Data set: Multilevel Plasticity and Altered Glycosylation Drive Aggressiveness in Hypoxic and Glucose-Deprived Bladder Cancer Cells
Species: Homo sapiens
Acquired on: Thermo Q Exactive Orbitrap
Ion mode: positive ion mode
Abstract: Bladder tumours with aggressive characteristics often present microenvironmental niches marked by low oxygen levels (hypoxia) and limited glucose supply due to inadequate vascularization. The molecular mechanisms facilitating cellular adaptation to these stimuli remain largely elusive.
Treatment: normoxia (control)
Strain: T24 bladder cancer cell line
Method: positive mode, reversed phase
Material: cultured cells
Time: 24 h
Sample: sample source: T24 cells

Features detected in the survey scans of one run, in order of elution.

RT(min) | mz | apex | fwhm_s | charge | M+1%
8.18 | 273.1670 | 6.3e4 | 60 | - | -
8.18 | 506.4476 | 3.7e4 | 9 | - | -
8.20 | 288.1423 | 1.3e5 | 8 | - | -
8.20 | 606.3070 | 1.2e5 | 5 | - | -
8.20 | 544.3370 | 1.0e5 | 5 | - | -
8.20 | 322.6308 | 6.2e4 | 7 | - | -
8.20 | 137.0709 | 4.0e4 | 8 | - | -
8.24 | 352.3055 | 3.0e5 | 7 | - | -
8.24 | 171.1017 | 2.0e5 | 7 | - | -
8.24 | 267.1565 | 1.7e5 | 7 | - | -
8.24 | 115.0393 | 1.6e5 | 7 | - | -
8.24 | 107.0707 | 1.6e5 | 11 | - | -
8.24 | 386.2554 | 1.1e5 | 65 | - | -
8.24 | 241.2160 | 8.5e4 | 31 | - | -
8.24 | 413.2786 | 6.2e4 | 48 | - | -
8.24 | 181.1586 | 4.3e4 | 7 | - | -
8.26 | 269.2085 | 2.5e5 | 8 | - | -
8.26 | 335.2788 | 1.5e5 | 8 | - | -
8.26 | 264.2531 | 1.4e5 | 5 | - | -
8.26 | 313.2347 | 1.3e5 | 8 | - | -
8.26 | 400.2714 | 1.2e5 | 85 | - | -
8.26 | 391.7784 | 1.1e5 | 97 | - | -
8.26 | 89.0603 | 8.6e4 | 233 | - | -
8.31 | 136.0054 | 6.8e4 | 19 | - | -
8.31 | 116.0531 | 5.7e4 | 47 | - | -
8.33 | 206.1903 | 1.3e5 | 5 | - | -
8.35 | 313.9604 | 4.2e4 | 16 | - | -
8.35 | 460.3933 | 3.6e4 | 8 | - | -
8.38 | 306.2423 | 5.9e4 | 7 | - | -
8.38 | 135.1017 | 4.3e4 | 11 | - | -
8.40 | 349.1619 | 5.6e4 | 8 | - | -
8.42 | 365.1358 | 2.5e5 | 12 | 1 | 22
8.42 | 343.1537 | 2.3e5 | 12 | 1 | 29
8.42 | 105.0339 | 1.0e5 | 16 | - | -
8.42 | 214.1260 | 4.5e4 | 9 | - | -
8.42 | 258.0648 | 4.4e4 | 19 | - | -
8.44 | 169.0458 | 1.6e5 | 174 | - | -
8.44 | 360.1802 | 9.4e4 | 11 | - | -
8.44 | 398.7616 | 9.1e4 | 96 | - | -
8.44 | 114.0957 | 4.3e4 | 15 | - | -
8.47 | 421.2322 | 2.4e5 | 7 | - | -
8.47 | 277.1796 | 1.8e5 | 4 | - | -
8.47 | 312.2530 | 1.5e5 | 7 | - | -
8.47 | 317.2084 | 9.5e4 | 5 | - | -
8.47 | 424.7771 | 5.5e4 | 42 | - | -
8.47 | 381.1095 | 4.4e4 | 5 | - | -
8.47 | 167.1431 | 4.0e4 | 13 | - | -
8.49 | 286.2374 | 1.5e5 | 5 | - | -
8.49 | 271.1876 | 5.1e4 | 16 | - | -
8.53 | 159.1573 | 4.8e4 | 20 | - | -
8.56 | 508.3760 | 8.1e4 | 7 | - | -
8.56 | 261.2422 | 5.0e4 | 15 | - | -
8.56 | 538.1624 | 4.6e4 | 17 | - | -
8.56 | 177.0910 | 4.0e4 | 21 | - | -
8.58 | 186.2216 | 4.2e4 | 8 | - | -
8.60 | 239.0701 | 2.4e5 | 7 | - | -
8.60 | 397.0955 | 2.3e5 | 5 | - | -
8.60 | 132.0808 | 1.9e5 | 9 | - | -
8.60 | 412.2478 | 1.7e5 | 8 | - | -
8.60 | 302.0697 | 1.6e5 | 5 | - | -
8.60 | 358.2010 | 1.6e5 | 8 | - | -
8.60 | 177.1637 | 1.4e5 | 23 | - | -
8.60 | 528.4986 | 1.2e5 | 16 | - | -
8.60 | 92.0581 | 1.2e5 | 5 | - | -
8.60 | 514.4827 | 9.0e4 | 28 | - | -
8.60 | 138.0912 | 5.6e4 | 73 | - | -
8.60 | 101.0795 | 4.4e4 | 24 | - | -
8.60 | 148.1120 | 4.1e4 | 20 | - | -
8.62 | 259.1903 | 1.9e5 | 7 | - | -
8.62 | 434.3780 | 4.7e4 | 19 | - | -
8.62 | 172.1332 | 4.4e4 | 8 | - | -
8.64 | 298.2738 | 2.9e5 | 7 | - | -
8.64 | 173.0785 | 2.8e5 | 127 | - | -
8.64 | 320.2558 | 2.1e5 | 7 | - | -
8.64 | 369.2244 | 1.2e5 | 5 | - | -
8.64 | 156.1383 | 8.7e4 | 44 | - | -
8.64 | 506.3603 | 7.8e4 | 16 | - | -
8.69 | 251.2003 | 1.1e5 | 5 | - | -
8.69 | 247.2056 | 4.7e4 | 7 | - | -
8.73 | 530.4713 | 5.4e4 | 34 | - | -
8.76 | 518.4717 | 1.7e5 | 133 | - | -
8.76 | 136.0162 | 1.3e5 | 53 | - | -
8.76 | 287.0337 | 1.2e5 | 7 | - | -
8.76 | 465.4286 | 9.3e4 | 225 | - | -
8.76 | 188.1433 | 5.4e4 | 72 | - | -
8.78 | 326.1934 | 2.9e5 | 14 | 1 | 25
8.78 | 246.0071 | 2.7e5 | 8 | - | -
8.78 | 343.0963 | 2.3e5 | 12 | - | -
8.78 | 305.6199 | 2.2e5 | 5 | - | -
8.78 | 705.5873 | 2.2e5 | 128 | 1 | 40
8.78 | 342.1671 | 2.1e5 | 9 | - | -
8.78 | 155.5286 | 2.0e5 | 5 | - | -
8.78 | 658.2521 | 1.3e5 | 5 | - | -
8.78 | 172.0517 | 1.2e5 | 5 | - | -
8.78 | 421.1277 | 1.0e5 | 10 | - | -
8.78 | 523.5068 | 1.0e5 | 138 | - | -
8.78 | 284.1659 | 9.1e4 | 13 | - | -
8.78 | 326.1333 | 8.6e4 | 5 | - | -
8.78 | 163.0161 | 8.6e4 | 5 | - | -
8.80 | 429.2194 | 3.1e5 | 5 | 2 | 70
